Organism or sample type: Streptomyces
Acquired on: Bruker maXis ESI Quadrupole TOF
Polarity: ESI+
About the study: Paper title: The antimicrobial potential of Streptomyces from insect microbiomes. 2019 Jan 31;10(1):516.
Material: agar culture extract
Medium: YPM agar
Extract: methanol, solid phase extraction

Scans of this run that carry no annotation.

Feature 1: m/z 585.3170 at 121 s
368.175;10,
369.180;6,
385.202;22,
425.198;10,
439.213;6,
467.207;20,
568.299;10,
585.318;100

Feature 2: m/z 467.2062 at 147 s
241.112;5,
257.107;3,
282.102;4,
285.100;6,
324.115;7,
449.196;11,
450.199;6,
467.207;100

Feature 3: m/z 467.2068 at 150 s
224.087;1,
239.099;2,
241.113;7,
242.116;1,
257.110;2,
267.092;1,
282.103;3,
285.103;3,
300.115;1,
324.114;7,
325.119;1,
366.121;1,
392.176;1,
407.185;1,
410.186;3,
449.198;19,
450.197;6,
467.207;100

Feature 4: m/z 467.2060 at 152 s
211.067;1,
239.097;2,
241.114;5,
267.094;2,
282.103;3,
283.105;2,
285.102;4,
286.105;1,
324.113;7,
325.117;2,
368.174;1,
407.184;1,
410.184;2,
449.196;21,
450.200;7,
451.202;2,
467.207;100

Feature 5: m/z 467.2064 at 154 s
239.099;4,
241.113;7,
285.104;9,
324.112;12,
449.197;32,
450.197;6,
467.208;100

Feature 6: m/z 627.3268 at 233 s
367.189;5,
368.174;7,
385.202;22,
439.213;6,
466.223;5,
467.206;24,
550.282;5,
605.283;8,
606.286;10,
609.313;18,
625.312;20,
627.328;100

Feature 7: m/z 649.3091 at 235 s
507.197;2,
646.278;2,
647.294;31,
649.310;100

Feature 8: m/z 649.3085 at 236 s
647.294;56,
649.308;100

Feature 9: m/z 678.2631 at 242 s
303.040;6,
520.158;5,
536.157;9,
676.261;12,
678.263;100

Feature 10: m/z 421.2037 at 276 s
207.113;5,
222.099;5,
223.106;9,
239.100;4,
277.115;9,
305.110;6,
348.154;4,
349.160;4,
360.190;5,
365.215;4,
377.191;11,
403.193;12,
421.204;100

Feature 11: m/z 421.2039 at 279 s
196.096;4,
223.106;8,
239.099;10,
277.113;4,
348.152;6,
349.160;5,
377.191;10,
403.195;8,
404.201;4,
421.204;100

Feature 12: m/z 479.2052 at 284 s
239.098;5,
241.112;5,
257.107;4,
266.109;4,
284.117;5,
285.102;10,
292.125;5,
300.113;4,
417.207;17,
418.208;9,
435.217;100,
436.220;35,
437.222;6

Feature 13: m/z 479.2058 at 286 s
239.097;4,
241.112;8,
257.108;7,
266.106;7,
266.140;3,
284.118;5,
285.104;7,
292.121;7,
417.206;27,
418.210;8,
435.217;100,
436.220;31,
437.222;5

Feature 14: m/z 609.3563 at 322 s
365.216;15,
449.236;7,
467.247;10,
605.325;12,
607.306;6,
609.357;100

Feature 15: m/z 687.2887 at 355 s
643.300;14,
644.305;4,
687.288;100

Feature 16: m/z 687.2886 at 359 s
507.198;4,
643.303;15,
644.302;4,
645.306;4,
687.289;100

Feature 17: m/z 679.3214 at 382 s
285.101;9,
368.176;11,
385.202;25,
386.205;8,
439.212;19,
440.211;5,
467.207;45,
468.210;12,
518.289;6,
575.312;7,
600.297;5,
617.316;12,
635.333;100,
636.336;32,
637.339;13,
679.323;17

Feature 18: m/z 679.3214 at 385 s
368.175;12,
385.201;20,
386.206;4,
437.198;3,
439.211;15,
467.207;36,
468.210;6,
572.302;4,
617.321;9,
618.316;4,
635.332;100,
636.335;28,
637.338;11,
679.323;17

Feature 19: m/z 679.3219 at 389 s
285.103;6,
368.173;13,
385.202;25,
439.212;14,
467.207;31,
468.211;12,
475.218;5,
599.313;6,
635.332;100,
636.335;33,
637.342;9,
679.321;18

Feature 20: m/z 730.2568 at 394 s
319.033;2,
337.046;5,
536.150;7,
686.269;13,
687.268;3,
728.264;5,
730.258;100

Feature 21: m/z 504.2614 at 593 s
486.252;20,
487.257;5,
502.315;5,
504.262;100

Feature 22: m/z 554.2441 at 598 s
413.266;4,
484.250;5,
518.223;5,
536.236;13,
537.238;4,
554.244;100

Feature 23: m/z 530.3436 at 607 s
194.938;2,
513.332;2,
530.344;100

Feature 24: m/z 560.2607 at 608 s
557.391;36,
558.395;14,
560.262;100

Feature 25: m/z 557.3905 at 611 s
554.243;2,
555.376;2,
557.391;100

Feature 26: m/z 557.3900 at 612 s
554.247;2,
555.374;3,
557.391;100

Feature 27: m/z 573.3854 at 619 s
573.386;100,
573.493;2

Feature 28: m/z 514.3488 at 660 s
145.135;5,
483.393;11,
514.349;100

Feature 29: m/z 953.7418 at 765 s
200.952;9,
226.953;7,
297.297;9,
953.744;100

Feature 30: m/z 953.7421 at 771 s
297.298;4,
301.212;3,
311.311;4,
411.185;4,
529.428;4,
697.604;4,
953.743;100
